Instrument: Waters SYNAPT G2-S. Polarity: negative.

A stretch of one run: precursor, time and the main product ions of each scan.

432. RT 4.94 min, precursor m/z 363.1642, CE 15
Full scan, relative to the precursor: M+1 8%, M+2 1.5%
95.0517 (21); 121.8428 (21); 150.9985 (16); 183.9674 (15);
187.1351 (100); 216.0033 (12); 216.0745 (17); 229.1437 (17);
265.1388 (21); 295.1320 (26); 301.1664 (50); 319.1901 (41);
363.1620 (71)

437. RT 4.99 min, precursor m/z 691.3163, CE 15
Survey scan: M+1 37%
212.1822 (4); 253.1404 (4); 254.9468 (2); 258.9069 (3);
261.0803 (3); 287.1495 (3); 291.0973 (2); 335.9873 (3);
345.1560 (100); 346.1570 (14); 353.9767 (6); 445.3481 (2);
471.4543 (3); 483.9795 (2); 512.8986 (6); 541.2626 (6);
597.0857 (3); 675.9874 (3)

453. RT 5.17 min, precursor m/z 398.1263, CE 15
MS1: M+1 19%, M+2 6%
79.9566 (2); 121.0300 (2); 147.0447 (6); 148.0532 (12);
161.0597 (2); 217.0885 (7); 234.1137 (4); 318.1699 (100);
319.1727 (20); 320.1759 (6); 398.1261 (37)

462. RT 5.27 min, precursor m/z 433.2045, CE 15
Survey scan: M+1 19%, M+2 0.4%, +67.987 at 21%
86.9734 (44); 147.0430 (36); 147.9107 (67); 193.0430 (48);
199.1319 (33); 226.0133 (46); 251.1868 (33); 257.1743 (100);
269.1183 (96); 301.0571 (25); 313.1563 (56); 325.0741 (23);
334.1409 (25); 349.1669 (46); 354.1263 (30); 375.2039 (37);
418.0105 (30); 433.2047 (33)

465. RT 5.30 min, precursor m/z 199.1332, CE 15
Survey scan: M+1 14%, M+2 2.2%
83.0508 (100); 95.7069 (57); 199.1318 (65)

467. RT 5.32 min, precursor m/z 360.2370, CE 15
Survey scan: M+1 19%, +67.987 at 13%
129.9248 (31); 156.1382 (52); 165.1301 (65); 176.0475 (38);
178.9335 (27); 187.1284 (59); 196.1077 (29); 201.8901 (28);
232.9937 (25); 233.8629 (23); 243.9748 (26); 247.8165 (26);
265.1016 (23); 267.0302 (28); 299.1494 (27); 301.1370 (29);
318.1011 (37); 360.2344 (100)

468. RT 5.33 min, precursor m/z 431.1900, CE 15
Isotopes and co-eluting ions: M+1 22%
79.9581 (24); 99.0088 (41); 115.0279 (30); 154.1314 (17);
184.9788 (20); 191.9946 (28); 195.0391 (38); 211.0975 (37);
214.0936 (46); 218.1399 (30); 219.9777 (39); 255.1629 (26);
257.1735 (100); 297.8196 (25); 311.1277 (22); 336.1201 (31);
412.2008 (17); 431.1942 (98)

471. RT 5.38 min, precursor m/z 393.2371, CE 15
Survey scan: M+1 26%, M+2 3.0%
99.0089 (7); 138.0316 (13); 139.0363 (4); 151.9218 (4);
168.1053 (4); 174.9507 (4); 181.0139 (5); 187.0798 (10);
194.1185 (8); 225.1250 (12); 267.1348 (100); 268.1371 (13);
283.0878 (4); 286.7857 (5); 316.1559 (5); 325.0972 (4);
357.8262 (4); 393.2396 (18)

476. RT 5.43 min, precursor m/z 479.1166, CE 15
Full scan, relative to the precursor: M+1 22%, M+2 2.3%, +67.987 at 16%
201.0182 (100); 202.0220 (11); 479.1194 (4)

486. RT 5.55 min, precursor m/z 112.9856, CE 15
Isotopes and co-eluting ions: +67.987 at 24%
55.2446 (68); 99.9246 (100)

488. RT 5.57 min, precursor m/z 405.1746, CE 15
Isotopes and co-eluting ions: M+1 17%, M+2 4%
83.8935 (29); 85.0295 (27); 89.0248 (28); 107.8954 (38);
114.0255 (29); 133.1037 (39); 151.0003 (26); 229.1423 (34);
265.7362 (37); 273.1784 (27); 290.9874 (37); 357.2388 (29);
359.8170 (40); 361.1852 (39); 362.2589 (25); 367.7491 (25);
391.1826 (30); 405.1744 (100)

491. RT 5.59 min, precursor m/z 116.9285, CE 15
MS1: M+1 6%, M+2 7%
62.1121 (100); 65.2754 (100); 99.9222 (53); 105.3617 (64);
116.9264 (47)

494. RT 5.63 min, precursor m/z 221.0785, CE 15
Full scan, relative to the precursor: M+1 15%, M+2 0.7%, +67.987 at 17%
135.0784 (20); 149.0580 (28); 153.0899 (15); 167.0686 (14);
175.0734 (50); 181.0838 (18); 207.1038 (30); 221.0766 (100)

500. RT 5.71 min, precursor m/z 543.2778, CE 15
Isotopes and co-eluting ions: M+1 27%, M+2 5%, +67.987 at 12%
75.0093 (1); 113.0239 (2); 149.0588 (1); 337.2363 (1);
425.2488 (1); 461.1384 (2); 480.3830 (1); 525.2679 (1);
543.2773 (100)

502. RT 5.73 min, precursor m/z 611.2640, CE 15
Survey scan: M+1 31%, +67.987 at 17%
95.0126 (15); 154.9956 (17); 196.9759 (18); 255.0212 (22);
285.1143 (15); 301.0347 (15); 333.0411 (18); 339.1019 (18);
461.1390 (53); 462.1424 (17); 496.1282 (19); 543.2777 (100);
544.2792 (23); 565.2526 (75); 565.2665 (78); 566.2642 (54);
568.0579 (19); 594.0111 (16)

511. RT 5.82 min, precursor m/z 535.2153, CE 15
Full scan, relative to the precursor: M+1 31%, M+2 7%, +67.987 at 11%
85.0289 (4); 113.0228 (2); 197.9080 (3); 224.9205 (2);
243.1372 (2); 261.0103 (2); 301.1752 (2); 301.1823 (4);
303.1181 (3); 307.0424 (2); 311.1595 (2); 313.1439 (2);
323.1634 (2); 329.1769 (2); 330.1788 (4); 348.1865 (2);
358.1798 (2); 535.2166 (100)

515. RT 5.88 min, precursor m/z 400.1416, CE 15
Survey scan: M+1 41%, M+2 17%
85.0300 (4); 122.0368 (11); 123.0434 (6); 125.0949 (3);
148.0522 (5); 151.0382 (3); 164.0379 (3); 175.0745 (3);
191.1105 (3); 218.1142 (4); 219.1029 (93); 220.1021 (9);
220.1076 (5); 236.1288 (10); 307.1670 (3); 320.1854 (72);
321.1892 (11); 400.1406 (100)

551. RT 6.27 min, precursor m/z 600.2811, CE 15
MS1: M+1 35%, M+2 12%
75.0789 (14); 85.0288 (10); 122.8956 (11); 223.0931 (24);
293.1365 (8); 305.8684 (9); 331.1863 (9); 394.0808 (8);
427.2078 (11); 463.1770 (16); 464.1724 (17); 464.2914 (14);
531.1826 (8); 533.0890 (21); 541.2429 (10); 541.2565 (30);
559.2872 (9); 600.2776 (100)

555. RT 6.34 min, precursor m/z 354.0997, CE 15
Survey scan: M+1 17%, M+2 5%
117.0367 (9); 122.0361 (11); 134.0356 (9); 135.0441 (32);
145.0299 (13); 146.1219 (10); 150.0679 (15); 163.0778 (16);
170.1280 (9); 221.1369 (8); 233.1551 (44); 249.1869 (12);
261.0781 (9); 273.1351 (8); 274.1442 (100); 274.8469 (8);
275.1517 (10); 354.0980 (62)

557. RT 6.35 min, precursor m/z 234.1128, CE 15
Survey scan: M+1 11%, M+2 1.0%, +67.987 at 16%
79.9532 (12); 93.0347 (8); 101.9407 (10); 111.0119 (6);
124.0156 (16); 141.0927 (16); 149.0980 (5); 165.9813 (7);
167.1070 (100); 172.1346 (11); 186.0603 (8); 187.0759 (13);
189.0898 (70); 190.1240 (10); 190.1385 (5); 191.1050 (5);
207.1039 (5); 222.9170 (9)

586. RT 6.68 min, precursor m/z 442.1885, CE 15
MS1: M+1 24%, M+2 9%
103.0021 (2); 113.0231 (4); 115.0056 (2); 162.0667 (5);
164.0784 (2); 226.1325 (4); 264.0921 (9); 265.0911 (6);
267.1619 (2); 269.1697 (5); 276.2010 (3); 333.2076 (4);
358.1809 (3); 374.0657 (6); 375.1483 (2); 376.7760 (3);
424.1801 (11); 442.1891 (100)

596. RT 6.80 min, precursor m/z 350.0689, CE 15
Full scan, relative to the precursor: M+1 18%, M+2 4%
122.0375 (10); 135.0447 (41); 145.0301 (5); 146.0350 (9);
158.0394 (9); 159.0466 (49); 160.0444 (8); 166.1010 (6);
177.0967 (6); 187.0422 (4); 191.0728 (12); 207.0987 (4);
243.1620 (5); 270.1131 (43); 271.1165 (31); 272.1286 (65);
273.1303 (4); 274.1455 (100)

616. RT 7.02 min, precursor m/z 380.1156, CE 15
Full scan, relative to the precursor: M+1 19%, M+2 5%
87.0101 (27); 96.9580 (22); 133.1038 (25); 175.1070 (25);
178.1210 (64); 179.1281 (38); 183.0828 (24); 186.0660 (45);
215.0686 (24); 223.8909 (27); 244.9872 (44); 253.1593 (39);
277.2184 (50); 299.1508 (40); 307.1653 (28); 312.1746 (34);
318.1766 (38); 380.1166 (100)

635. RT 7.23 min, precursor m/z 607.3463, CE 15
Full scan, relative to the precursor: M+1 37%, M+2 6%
73.0318 (1); 87.0070 (1); 113.0245 (4); 123.0850 (1);
369.2900 (1); 408.1190 (2); 414.3566 (3); 419.1573 (1);
425.7531 (1); 453.1738 (1); 471.1090 (1); 491.3386 (1);
493.7752 (3); 509.2708 (2); 512.0549 (1); 546.2974 (1);
567.0362 (1); 607.3469 (100)

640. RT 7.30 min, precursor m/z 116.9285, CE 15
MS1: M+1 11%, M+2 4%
99.9253 (71); 102.0823 (13); 116.9269 (100)

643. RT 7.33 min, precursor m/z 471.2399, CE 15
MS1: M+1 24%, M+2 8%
96.9603 (7); 471.2401 (100)

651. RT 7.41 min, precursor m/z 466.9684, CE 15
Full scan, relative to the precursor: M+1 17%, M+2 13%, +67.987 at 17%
72.0162 (31); 85.0279 (25); 86.0327 (47); 113.0234 (83);
116.9282 (36); 127.1114 (26); 156.8784 (24); 157.0126 (25);
199.1327 (28); 222.9521 (29); 255.1640 (34); 289.1741 (39);
290.2805 (29); 321.8501 (34); 373.8788 (25); 391.2164 (100);
407.1983 (26); 450.2508 (31)

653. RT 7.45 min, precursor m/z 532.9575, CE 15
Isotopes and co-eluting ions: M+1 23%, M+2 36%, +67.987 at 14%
75.0071 (50); 102.0292 (44); 116.9303 (66); 164.0825 (46);
168.9818 (51); 193.9676 (44); 221.1916 (86); 251.2055 (100);
264.8522 (47); 286.2162 (43); 288.1378 (46); 299.1335 (49);
330.8484 (51); 359.2560 (59); 465.2500 (91); 467.2640 (77);
489.2164 (53); 502.9916 (44)

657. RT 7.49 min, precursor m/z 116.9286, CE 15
51.1119 (17); 99.9247 (100); 100.5353 (21)

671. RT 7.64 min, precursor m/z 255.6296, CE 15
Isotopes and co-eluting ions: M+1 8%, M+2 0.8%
96.9598 (100); 114.0045 (57); 116.9289 (32); 149.9052 (51);
156.1472 (62); 177.1270 (32); 209.1170 (68); 211.1709 (66);
224.0596 (89); 244.1412 (87)

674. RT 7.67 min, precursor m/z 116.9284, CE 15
98.5971 (33); 99.9259 (100); 100.3167 (50); 116.9270 (55)

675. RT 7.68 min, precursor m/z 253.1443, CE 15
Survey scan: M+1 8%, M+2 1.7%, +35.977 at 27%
139.1130 (69); 180.1483 (51); 181.8627 (61); 191.1400 (61);
194.1629 (100); 210.1528 (45); 211.1690 (45); 229.0844 (39);
253.1469 (63)

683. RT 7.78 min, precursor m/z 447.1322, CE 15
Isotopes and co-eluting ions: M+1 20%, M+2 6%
78.9588 (100); 117.8883 (37); 134.9063 (41); 159.0686 (43);
182.8982 (49); 186.0099 (88); 226.9939 (51); 230.8569 (47);
247.8169 (73); 248.8169 (65); 251.0721 (39); 261.0920 (47);
261.8341 (67); 265.8220 (53); 287.9388 (39); 334.0871 (37);
438.0421 (51); 447.1277 (39)

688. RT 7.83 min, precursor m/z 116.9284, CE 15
99.9264 (89); 100.0464 (22); 100.1004 (18); 100.9264 (20);
116.9304 (100)

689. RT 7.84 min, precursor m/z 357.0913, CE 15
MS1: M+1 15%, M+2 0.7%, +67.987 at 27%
99.9242 (42); 138.9065 (55); 152.0693 (66); 157.1217 (55);
166.9923 (71); 200.8562 (39); 207.0394 (39); 228.1325 (58);
250.0989 (100); 285.8357 (39); 295.2249 (50); 297.8011 (55);
311.2225 (53)

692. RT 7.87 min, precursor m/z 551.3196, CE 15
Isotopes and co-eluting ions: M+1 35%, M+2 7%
87.8803 (6); 100.9289 (4); 101.9503 (8); 150.9133 (8);
180.9697 (9); 231.1043 (17); 268.8801 (4); 303.8110 (6);
305.2522 (8); 408.3743 (4); 411.0565 (9); 438.1700 (7);
467.2590 (5); 489.3213 (4); 492.0276 (9); 526.0515 (5);
534.3197 (7); 551.3202 (100)

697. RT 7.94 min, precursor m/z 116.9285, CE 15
52.1439 (16); 55.2213 (18); 60.3812 (18); 60.8363 (22);
64.4227 (12); 72.2237 (18); 73.7197 (30); 74.1681 (23);
82.5529 (39); 83.2076 (48); 88.5372 (14); 92.2479 (15);
93.2290 (37); 93.6745 (17); 99.9253 (100); 113.8109 (13);
116.9281 (86)

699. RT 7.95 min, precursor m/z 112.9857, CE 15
92.9669 (19); 97.9307 (19); 99.9252 (100); 99.9312 (28)

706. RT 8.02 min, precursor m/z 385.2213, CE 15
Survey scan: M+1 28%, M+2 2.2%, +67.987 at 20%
107.9701 (54); 113.0243 (46); 117.0356 (62); 126.9773 (38);
138.8908 (74); 138.9091 (49); 145.0510 (72); 172.0714 (49);
174.9550 (44); 185.0079 (46); 205.0868 (59); 249.8344 (72);
252.8426 (97); 301.1770 (46); 304.9944 (67); 329.2263 (59);
346.4063 (97); 371.0774 (100)

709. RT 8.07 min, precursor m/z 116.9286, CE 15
70.0749 (6); 70.8882 (9); 86.9254 (6); 99.9262 (100);
100.9238 (9); 116.9278 (27)

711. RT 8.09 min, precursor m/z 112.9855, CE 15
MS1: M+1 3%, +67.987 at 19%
86.5538 (64); 99.9228 (19); 99.9263 (100)

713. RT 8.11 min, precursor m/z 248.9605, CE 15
52.0170 (31); 116.9280 (64); 137.0224 (73); 163.8835 (44);
176.9900 (100); 198.0172 (84); 226.8764 (67)

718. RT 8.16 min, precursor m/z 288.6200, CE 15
79.9577 (33); 135.0914 (33); 150.1507 (37); 159.8913 (29);
212.0467 (100); 243.0822 (31); 264.2499 (29)

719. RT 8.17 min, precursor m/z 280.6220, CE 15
127.8996 (47); 149.9098 (50); 191.1405 (57); 196.0884 (32);
232.9363 (34); 238.8754 (48); 267.0785 (100)

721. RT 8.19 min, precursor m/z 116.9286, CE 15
60.0844 (7); 99.9261 (100); 100.9233 (10); 116.9289 (30)

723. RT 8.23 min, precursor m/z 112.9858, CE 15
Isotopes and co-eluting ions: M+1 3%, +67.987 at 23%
99.9261 (100)

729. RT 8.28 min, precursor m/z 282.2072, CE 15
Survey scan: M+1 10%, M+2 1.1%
116.9494 (100); 130.0871 (65); 171.8644 (44); 197.0247 (54);
197.8550 (46); 266.7880 (48)

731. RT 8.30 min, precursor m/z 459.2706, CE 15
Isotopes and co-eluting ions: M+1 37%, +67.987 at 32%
69.0349 (30); 99.9269 (25); 100.9326 (30); 134.9105 (21);
146.9376 (35); 179.0558 (20); 190.9259 (20); 239.8810 (20);
254.8282 (24); 255.8450 (18); 256.9016 (85); 302.8156 (22);
309.7899 (21); 325.1836 (100); 326.1837 (50); 327.8032 (29);
330.8789 (29); 459.2757 (18)

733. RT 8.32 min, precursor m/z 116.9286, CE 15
99.9251 (100); 99.9314 (19); 100.9221 (25); 100.9254 (23);
116.9282 (28)

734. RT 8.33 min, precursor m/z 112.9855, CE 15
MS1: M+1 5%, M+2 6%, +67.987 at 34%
62.7065 (11); 97.9313 (6); 99.9266 (100)

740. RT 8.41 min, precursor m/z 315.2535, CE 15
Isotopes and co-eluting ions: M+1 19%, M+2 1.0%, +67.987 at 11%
116.9259 (14); 141.1286 (11); 171.1008 (11); 184.8553 (13);
195.7842 (9); 244.8872 (13); 295.2321 (21); 297.2501 (17);
310.3414 (9); 315.2509 (100)

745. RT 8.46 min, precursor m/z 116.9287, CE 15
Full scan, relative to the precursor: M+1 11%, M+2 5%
78.1041 (7); 79.0604 (13); 83.9324 (24); 99.9254 (100);
100.9239 (8); 101.0293 (11); 102.0739 (7); 116.9269 (51)

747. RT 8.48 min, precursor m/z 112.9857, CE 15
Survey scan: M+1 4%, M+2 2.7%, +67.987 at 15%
99.9255 (100)

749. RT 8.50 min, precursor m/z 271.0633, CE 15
99.9277 (100); 114.9144 (31); 138.0196 (76); 236.8575 (40)

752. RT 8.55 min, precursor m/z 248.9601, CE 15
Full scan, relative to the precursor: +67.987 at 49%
96.9589 (100); 134.0354 (38); 142.9691 (38); 230.8337 (62);
232.8291 (74)

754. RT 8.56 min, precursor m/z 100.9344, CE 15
83.9300 (55); 100.9344 (100)

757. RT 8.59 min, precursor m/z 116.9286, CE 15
56.0506 (11); 76.0655 (10); 92.9590 (18); 99.9258 (100);
100.9254 (10); 101.9213 (10); 116.9273 (16)

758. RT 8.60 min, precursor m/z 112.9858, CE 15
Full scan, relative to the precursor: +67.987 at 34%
69.8800 (45); 99.9248 (100)

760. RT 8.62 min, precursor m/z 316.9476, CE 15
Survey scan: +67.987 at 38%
136.9091 (100); 149.0125 (56); 166.0954 (89); 217.0900 (74);
232.0609 (56); 232.8524 (56); 274.7843 (78); 275.0759 (74);
280.7957 (74)

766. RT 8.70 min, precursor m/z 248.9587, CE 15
96.9590 (100); 139.0762 (90); 224.0793 (67)
